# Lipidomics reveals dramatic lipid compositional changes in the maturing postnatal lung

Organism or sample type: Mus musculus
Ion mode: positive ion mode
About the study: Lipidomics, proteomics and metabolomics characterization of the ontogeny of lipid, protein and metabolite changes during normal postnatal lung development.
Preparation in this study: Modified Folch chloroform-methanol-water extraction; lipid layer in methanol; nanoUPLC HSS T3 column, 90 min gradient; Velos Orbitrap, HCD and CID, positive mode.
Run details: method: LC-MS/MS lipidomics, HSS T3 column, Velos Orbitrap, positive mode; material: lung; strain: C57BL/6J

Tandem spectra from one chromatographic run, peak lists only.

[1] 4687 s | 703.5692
184.004 <100>
364.178 <11>
365.167 <12>
685.537 <25>
686.518 <6>

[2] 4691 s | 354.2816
103.027 <100>
175.039 <60>
336.341 <6>
337.189 <30>

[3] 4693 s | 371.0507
129.054 <15>
147.068 <11>
161.169 <5>
194.978 <32>
225.078 <5>
241.216 <14>
244.120 <6>
258.321 <6>
259.121 <38>
294.938 <12>
309.328 <4>
311.114 <18>
312.366 <5>
313.195 <8>
328.972 <100>
335.217 <4>
352.282 <13>
353.124 <57>
354.115 <7>
355.046 <52>

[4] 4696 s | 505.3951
123.121 <9>
205.113 <5>
207.197 <6>
223.068 <6>
259.193 <6>
283.082 <5>
295.266 <4>
306.325 <5>
320.112 <5>
323.338 <12>
331.293 <4>
333.102 <5>
360.181 <7>
364.312 <10>
377.231 <6>
388.247 <8>
394.262 <5>
407.360 <7>
411.284 <5>
415.299 <8>
417.419 <7>
428.213 <4>
429.276 <12>
431.375 <9>
444.056 <7>
445.316 <15>
446.263 <7>
447.300 <26>
448.302 <7>
459.537 <9>
460.396 <6>
461.907 <6>
469.335 <6>
487.424 <100>
488.350 <41>
489.119 <7>

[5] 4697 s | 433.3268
98.984 <100>
149.022 <31>
208.951 <19>
210.948 <23>
433.330 <6>

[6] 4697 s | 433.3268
85.086 <38>
99.120 <15>
127.042 <56>
141.050 <59>
149.052 <19>
210.907 <6>
275.066 <100>
289.008 <96>
293.095 <31>
307.196 <18>
318.977 <10>
320.809 <75>
321.736 <6>
322.896 <63>
323.965 <7>
345.072 <7>
373.276 <12>
375.226 <8>
376.327 <4>
398.251 <7>
415.275 <36>
416.242 <30>
417.163 <7>
424.903 <4>
433.326 <26>

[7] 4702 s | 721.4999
183.968 <100>
185.047 <16>
313.248 <6>
337.076 <4>
385.335 <6>
393.264 <5>
421.485 <4>
479.357 <5>
490.432 <5>
497.420 <10>
501.471 <5>
507.331 <5>
531.477 <4>
537.636 <10>
552.666 <6>
575.551 <5>
580.602 <14>
597.492 <22>
645.407 <10>
646.688 <6>
647.498 <8>
661.555 <12>
663.431 <6>
665.517 <4>
677.134 <5>
685.705 <7>
703.522 <37>
704.879 <6>
711.873 <6>

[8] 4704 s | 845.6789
183.970 <100>
184.988 <15>
547.614 <5>
827.773 <20>
828.787 <9>

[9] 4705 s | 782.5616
183.977 <100>
393.344 <6>
509.430 <8>
523.518 <6>
599.581 <17>
641.568 <16>
723.431 <97>
724.490 <61>
764.467 <11>
765.283 <5>

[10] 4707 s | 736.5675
184.072 <100>
185.076 <24>
186.076 <11>

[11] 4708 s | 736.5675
183.978 <100>
184.990 <29>
186.005 <12>
663.546 <5>
718.636 <14>
719.563 <4>

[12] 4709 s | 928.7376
307.169 <6>
487.452 <5>
599.420 <5>
601.494 <39>
603.714 <9>
605.699 <14>
607.441 <8>
627.481 <8>
629.561 <38>
630.574 <6>
631.580 <40>
642.728 <7>
655.617 <9>
685.524 <4>
734.664 <18>
754.060 <4>
782.694 <6>
788.077 <5>
852.766 <5>
854.785 <4>
856.772 <10>
866.688 <5>
869.116 <14>
869.861 <10>
870.814 <15>
892.950 <6>
894.130 <7>
910.663 <38>
911.825 <100>

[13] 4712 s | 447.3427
85.090 <21>
99.060 <16>
141.037 <74>
149.022 <5>
289.012 <100>
307.128 <32>

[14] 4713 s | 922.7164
237.203 <7>
311.238 <6>
537.677 <5>
575.549 <24>
577.033 <10>
577.634 <96>
581.637 <5>
601.565 <9>
603.735 <9>
607.596 <15>
608.567 <6>
620.566 <4>
621.624 <24>
623.551 <20>
625.603 <13>
626.430 <6>
627.653 <9>
635.757 <7>
636.556 <7>
649.634 <22>
677.650 <10>
686.524 <7>
728.485 <8>
739.802 <4>
828.942 <4>
837.764 <71>
838.608 <13>
864.823 <10>
869.632 <6>
887.689 <7>
903.983 <6>
904.813 <31>
905.716 <100>

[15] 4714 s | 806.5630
183.984 <74>
420.226 <8>
665.597 <7>
682.671 <45>
683.772 <8>
747.543 <27>
748.487 <100>
788.484 <15>

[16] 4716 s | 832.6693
184.018 <100>
184.975 <5>
355.027 <11>
429.219 <4>
649.613 <7>
773.406 <27>
774.547 <13>
814.689 <16>

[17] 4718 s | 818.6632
184.007 <100>
185.014 <13>
664.611 <4>
761.515 <9>
801.753 <13>
802.714 <5>

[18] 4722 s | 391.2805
113.058 <36>
148.979 <100>
166.969 <23>
261.087 <23>
279.083 <94>
279.763 <5>
294.304 <5>
373.262 <18>
391.277 <8>

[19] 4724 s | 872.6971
184.026 <35>
185.062 <7>
573.554 <22>
575.491 <55>
577.600 <11>
599.521 <44>
601.641 <16>
837.842 <4>
855.100 <12>
855.767 <100>

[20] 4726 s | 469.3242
137.111 <5>
138.999 <5>
204.129 <5>
213.148 <20>
217.118 <5>
227.136 <6>
251.189 <6>
265.248 <7>
269.174 <5>
281.183 <9>
287.331 <7>
293.301 <5>
294.261 <6>
298.187 <5>
305.278 <7>
319.066 <6>
325.118 <10>
329.070 <31>
330.138 <11>
347.231 <5>
353.308 <6>
357.242 <11>
370.398 <7>
381.305 <10>
392.054 <5>
395.336 <5>
409.278 <34>
410.300 <11>
411.312 <30>
412.191 <7>
433.366 <15>
434.481 <5>
435.299 <10>
451.373 <100>
452.301 <46>
453.258 <8>

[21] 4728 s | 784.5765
183.974 <100>
184.845 <8>
601.567 <8>
643.607 <9>
725.494 <57>
726.465 <33>
741.538 <7>
749.589 <4>
766.026 <7>
767.044 <12>

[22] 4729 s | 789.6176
183.989 <100>
184.979 <18>
648.650 <5>
649.608 <8>
731.618 <10>
746.407 <5>
747.554 <5>
771.739 <19>

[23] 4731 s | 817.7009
183.973 <100>
184.941 <17>
185.976 <5>
799.638 <26>

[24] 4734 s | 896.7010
183.999 <50>
551.510 <12>
575.558 <5>
577.600 <4>
597.609 <16>
599.590 <39>
601.580 <10>
623.511 <5>
837.707 <7>
838.774 <8>
878.594 <11>
879.734 <100>

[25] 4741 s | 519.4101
183.151 <4>
255.201 <5>
329.288 <5>
335.242 <5>
337.291 <6>
377.208 <5>
387.361 <5>
401.172 <5>
425.415 <5>
431.448 <5>
443.236 <10>
445.341 <9>
459.384 <16>
461.290 <19>
462.432 <7>
483.495 <7>
501.380 <100>
502.447 <30>
510.578 <5>

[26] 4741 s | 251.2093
138.155 <10>
139.133 <18>
149.113 <5>
154.111 <100>
175.166 <5>
178.194 <7>
179.133 <21>
180.076 <8>
191.132 <38>
192.146 <10>
193.156 <19>
194.157 <35>
195.177 <6>
208.070 <10>
209.006 <9>
215.212 <7>
217.226 <6>
233.125 <45>
234.113 <24>

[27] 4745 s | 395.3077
111.140 <5>
151.125 <6>
167.102 <6>
191.226 <5>
195.112 <6>
205.166 <5>
211.152 <10>
222.229 <5>
223.183 <5>
240.082 <5>
265.192 <12>
267.213 <6>
278.261 <5>
281.193 <8>
307.280 <5>
319.158 <5>
321.222 <17>
323.402 <6>
324.082 <5>
333.380 <4>
335.206 <34>
337.180 <20>
338.231 <12>
339.220 <7>
340.292 <6>
350.298 <8>
351.359 <5>
353.137 <5>
359.245 <13>
360.424 <5>
363.329 <6>
367.204 <6>
377.224 <100>
378.248 <30>

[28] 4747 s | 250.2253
111.126 <5>
138.043 <100>
153.167 <25>
178.102 <56>
179.086 <32>
190.047 <36>
192.135 <5>
193.123 <45>
208.127 <4>
232.156 <9>
233.165 <11>

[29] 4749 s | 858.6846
183.987 <100>
717.645 <7>
799.364 <13>
840.810 <12>

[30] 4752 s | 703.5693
184.010 <100>
340.335 <5>
364.198 <12>
365.269 <11>
685.566 <23>

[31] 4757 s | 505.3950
100.982 <7>
115.118 <6>
137.139 <8>
138.180 <6>
179.142 <5>
225.112 <6>
275.276 <5>
283.105 <8>
291.211 <7>
299.233 <7>
311.190 <6>
317.282 <7>
319.169 <13>
364.267 <12>
371.122 <6>
375.301 <16>
379.278 <6>
385.219 <5>
411.238 <13>
417.315 <5>
420.305 <10>
421.494 <5>
429.322 <11>
433.422 <6>
434.404 <7>
437.299 <6>
445.398 <20>
447.194 <26>
448.778 <9>
461.550 <8>
469.477 <7>
470.341 <5>
471.437 <6>
487.407 <100>
488.422 <30>
489.292 <21>

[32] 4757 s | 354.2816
103.034 <100>
175.042 <62>
336.300 <7>
337.224 <31>

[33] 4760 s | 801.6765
183.997 <100>
743.507 <6>
758.499 <5>
759.542 <5>
783.634 <29>

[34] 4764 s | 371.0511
129.083 <8>
146.978 <6>
194.972 <22>
237.129 <6>
241.031 <12>
259.032 <31>
295.029 <13>
311.126 <16>
313.160 <11>
329.010 <100>
353.172 <48>
354.131 <10>
355.125 <44>

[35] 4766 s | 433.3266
98.984 <100>
149.022 <19>
208.951 <10>
210.948 <10>

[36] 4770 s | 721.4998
184.077 <100>
185.063 <37>
186.132 <8>
258.204 <4>
283.033 <5>
341.090 <6>
445.081 <4>
457.343 <5>
465.445 <12>
477.534 <8>
480.461 <6>
497.473 <7>
530.312 <5>
533.475 <5>
537.572 <20>
552.510 <8>
573.438 <5>
580.446 <10>
597.574 <29>
613.319 <5>
645.468 <7>
658.551 <4>
659.847 <5>
661.288 <24>
663.424 <8>
664.786 <4>
685.543 <10>
686.545 <4>
687.351 <6>
691.504 <8>
702.720 <5>
703.665 <40>
704.498 <8>

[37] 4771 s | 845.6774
184.026 <100>
184.987 <19>
827.726 <20>
828.861 <7>

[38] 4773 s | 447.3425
85.080 <19>
141.053 <61>
149.062 <6>
289.045 <100>
307.138 <29>

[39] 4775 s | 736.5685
184.072 <100>
185.075 <25>
186.076 <11>

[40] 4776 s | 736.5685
183.987 <100>
185.000 <33>
186.008 <15>
663.492 <6>
718.538 <9>
719.367 <4>
